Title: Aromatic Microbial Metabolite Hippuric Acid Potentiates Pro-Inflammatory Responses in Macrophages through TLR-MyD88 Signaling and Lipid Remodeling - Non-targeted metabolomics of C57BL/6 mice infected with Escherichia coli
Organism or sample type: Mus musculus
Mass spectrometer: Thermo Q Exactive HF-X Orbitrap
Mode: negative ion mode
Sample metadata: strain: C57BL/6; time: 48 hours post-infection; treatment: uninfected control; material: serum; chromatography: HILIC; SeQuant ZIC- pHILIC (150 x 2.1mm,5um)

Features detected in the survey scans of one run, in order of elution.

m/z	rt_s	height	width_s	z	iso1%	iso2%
194.906	8	9.8e5	9	-	-	-
112.986	10	2.7e6	9	-	-	-
91.022	12	3.1e6	19	-	-	-
76.970	12	5.8e5	6	-	-	-
116.928	13	8.2e5	10	-	-	-
194.906	16	5.0e5	55	-	-	-
163.113	18	8.4e5	11	-	-	-
171.139	21	1.6e6	6	-	-	-
115.076	22	2.4e6	9	-	-	-
89.024	22	9.9e5	16	-	-	-
76.970	24	5.7e5	15	-	-	-
112.986	25	2.8e6	25	-	-	-
121.029	25	2.5e6	16	-	-	-
172.958	25	5.3e5	11	-	-	-
73.029	27	1.2e6	18	-	-	-
163.113	28	8.3e5	3	-	-	-
75.009	29	1.8e6	19	-	-	-
89.024	29	1.1e6	28	-	-	-
163.113	32	8.6e5	6	-	-	-
163.113	35	8.8e5	13	-	-	-
157.123	36	2.8e6	11	-	-	-
112.986	36	2.7e6	5	-	-	-
143.108	39	2.9e6	7	-	-	-
91.022	39	2.9e6	15	-	-	-
85.029	39	7.2e5	33	-	-	-
76.970	39	6.3e5	21	-	-	-
121.029	40	2.3e6	7	-	-	-
112.986	42	2.8e6	7	-	-	-
129.092	42	1.1e6	11	-	-	-
96.970	42	6.9e5	6	-	-	-
171.139	43	1.7e6	23	-	-	-
73.029	43	1.2e6	3	-	-	-
73.029	48	1.2e6	6	-	-	-
172.958	49	6.6e5	9	-	-	-
112.986	51	2.9e6	8	-	-	-
121.029	55	2.3e6	14	-	-	-
163.113	55	9.0e5	14	-	-	-
157.123	56	2.8e6	21	-	-	-
170.997	56	7.8e5	41	1	4	-
116.929	57	5.5e5	13	-	-	-
73.029	58	1.1e6	13	-	-	-
89.024	58	9.7e5	9	-	-	-
112.986	59	2.7e6	7	-	-	-
85.030	59	7.0e5	5	-	-	-
138.020	64	3.2e6	65	-	-	-
91.022	64	3.2e6	91	-	-	-
143.108	64	3.1e6	78	-	-	-
121.029	64	2.3e6	7	-	-	-
169.098	64	1.0e6	26	-	-	-
172.958	64	7.1e5	14	-	-	-
76.970	64	6.6e5	26	-	-	-
96.970	66	6.5e5	18	-	-	-
325.997	68	8.4e5	8	2	23	-
309.016	69	2.4e6	8	2	19	-
310.015	69	1.0e6	8	2	25	-
324.998	69	4.8e5	7	-	-	-
291.037	69	2.7e5	6	-	-	-
308.018	71	1.5e6	8	2	20	-
326.995	71	5.6e5	7	-	-	-
250.125	71	3.6e5	7	-	-	-
292.036	71	2.7e5	8	-	-	-
284.086	71	2.3e5	7	-	-	-
311.013	71	2.1e5	6	-	-	-
581.459	72	2.9e5	5	-	-	-
302.225	73	2.8e6	8	2	40	-
577.485	73	1.3e6	7	-	-	-
291.233	73	7.6e5	16	-	-	-
579.501	73	6.5e5	5	-	-	-
281.750	73	5.5e5	5	-	-	-
479.320	73	5.2e5	8	-	-	-
303.696	73	3.1e5	5	-	-	-
300.210	73	2.3e5	5	-	-	-
557.458	74	3.9e6	8	1	37	-
252.210	74	3.9e6	7	2	35	-
287.230	74	3.8e6	8	2	39	-
236.178	74	3.5e6	7	-	-	-
289.246	74	3.0e6	7	2	50	-
275.231	74	2.9e6	7	2	32	-
533.458	74	2.3e6	9	1	45	-
296.236	74	2.3e6	7	2	59	-
263.202	74	2.1e6	10	-	-	-
289.218	74	2.1e6	11	2	33	-
277.719	74	2.0e6	8	-	-	-
267.735	74	2.0e6	7	-	-	-
260.207	74	1.9e6	9	2	48	-
561.490	74	1.7e6	11	1	52	-
555.443	74	1.7e6	6	1	32	-
449.364	74	1.7e6	9	-	-	-
503.411	74	1.7e6	7	1	37	-
254.225	74	1.7e6	8	2	39	-
290.225	74	1.6e6	9	-	-	-
274.194	74	1.5e6	9	-	-	-
477.395	74	1.5e6	8	-	-	-
286.223	74	1.4e6	10	2	41	-
268.241	74	1.3e6	10	-	-	-
223.672	74	1.3e6	9	-	-	-
339.200	74	1.3e6	11	-	-	-
276.210	74	1.2e6	11	-	-	-
505.427	74	1.2e6	7	-	-	-
473.283	74	1.2e6	7	-	-	-
529.427	74	1.2e6	10	-	-	-
262.194	74	1.1e6	13	-	-	-
498.931	74	9.8e5	5	-	-	-
507.442	74	9.4e5	5	-	-	-
258.191	74	9.0e5	10	-	-	-
261.186	74	8.7e5	13	-	-	-
575.469	74	8.5e5	8	-	-	-
261.215	74	8.4e5	7	-	-	-
245.184	74	7.9e5	10	-	-	-
605.459	74	7.9e5	6	-	-	-
253.719	74	7.8e5	6	-	-	-
208.147	74	7.4e5	4	-	-	-
499.380	74	7.4e5	5	-	-	-
247.199	74	6.2e5	12	-	-	-
260.179	74	5.7e5	7	-	-	-
286.194	74	5.4e5	5	-	-	-
523.380	74	5.3e5	8	-	-	-
493.335	74	4.5e5	6	-	-	-
477.305	74	4.1e5	5	-	-	-
292.241	74	4.0e5	6	-	-	-
762.536	74	3.3e5	5	-	-	-
238.194	75	3.7e6	7	2	32	-
325.184	75	2.9e6	7	-	-	-
311.169	75	2.2e6	10	-	-	-
259.199	75	2.2e6	10	-	-	-
447.348	75	2.1e6	8	-	-	-
274.223	75	2.1e6	6	-	-	-
736.521	75	2.0e6	7	1	42	-
235.171	75	1.9e6	21	-	-	-
531.442	75	1.8e6	7	-	-	-
501.396	75	1.7e6	8	1	39	-
475.380	75	1.7e6	9	-	-	-
535.474	75	1.6e6	11	-	-	-
246.192	75	1.4e6	12	-	-	-
365.343	75	1.4e6	8	-	-	-
337.312	75	1.4e6	10	-	-	-
212.178	75	1.3e6	9	-	-	-
259.701	75	1.3e6	3	-	-	-
361.202	75	1.3e6	4	-	-	-
273.215	75	1.2e6	4	-	-	-
297.153	75	1.1e6	8	-	-	-
226.194	75	1.1e6	4	-	-	-
451.380	75	1.1e6	11	-	-	-
377.197	75	1.1e6	13	-	-	-
347.186	75	9.2e5	11	-	-	-
309.174	75	8.7e5	11	-	-	-
232.678	75	7.9e5	10	-	-	-
249.688	75	7.7e5	6	-	-	-
353.201	75	7.7e5	3	-	-	-
244.176	75	7.4e5	10	-	-	-
509.458	75	6.6e5	12	-	-	-
479.411	75	5.9e5	6	-	-	-
240.712	75	5.1e5	4	-	-	-
237.186	76	3.6e6	10	2	31	-
209.155	76	2.5e6	11	-	-	-
268.205	76	2.3e6	6	-	-	-
210.163	76	2.3e6	7	-	-	-
233.184	76	2.0e6	8	2	44	-
335.060	76	2.0e6	7	-	-	-
857.520	76	1.8e6	7	1	56	-
627.500	76	1.8e6	8	-	-	-
473.364	76	1.6e6	10	1	30	-
445.333	76	1.6e6	9	-	-	-
421.333	76	1.3e6	7	-	-	-
341.270	76	1.3e6	11	-	-	-
363.182	76	1.2e6	16	-	-	-
443.317	76	1.1e6	8	-	-	-
883.536	76	1.1e6	9	1	60	-
467.374	76	8.9e5	11	-	-	-
230.160	76	8.8e5	6	-	-	-
465.359	76	8.5e5	6	-	-	-
861.551	76	8.0e5	6	-	-	-
248.178	76	7.0e5	10	-	-	-
331.264	77	3.8e6	8	1	23	-
224.178	77	3.8e6	9	2	38	-
311.296	77	3.2e6	9	-	-	-
70.817	77	2.8e6	9	-	-	-
297.280	77	2.4e6	10	-	-	-
355.264	77	2.1e6	7	-	-	-
196.147	77	2.1e6	8	2	19	-
419.317	77	1.6e6	8	-	-	-
236.680	77	1.6e6	8	-	-	-
417.301	77	1.4e6	7	-	-	-
537.490	77	1.1e6	9	-	-	-
315.233	77	1.1e6	10	-	-	-
536.478	77	1.0e6	11	-	-	-
325.312	77	9.9e5	8	-	-	-
81.809	77	9.6e5	8	-	-	-
423.348	77	9.0e5	9	-	-	-
349.275	77	8.8e5	11	-	-	-
393.192	77	8.4e5	21	-	-	-
218.160	77	7.8e5	9	-	-	-
248.080	77	7.7e5	10	-	-	-
217.170	77	7.6e5	12	-	-	-
71.068	77	7.4e5	9	-	-	-
527.411	77	6.4e5	15	-	-	-
311.259	77	6.4e5	9	-	-	-
69.305	77	6.2e5	10	-	-	-
304.256	77	5.8e5	11	-	-	-
461.328	77	5.0e5	10	-	-	-
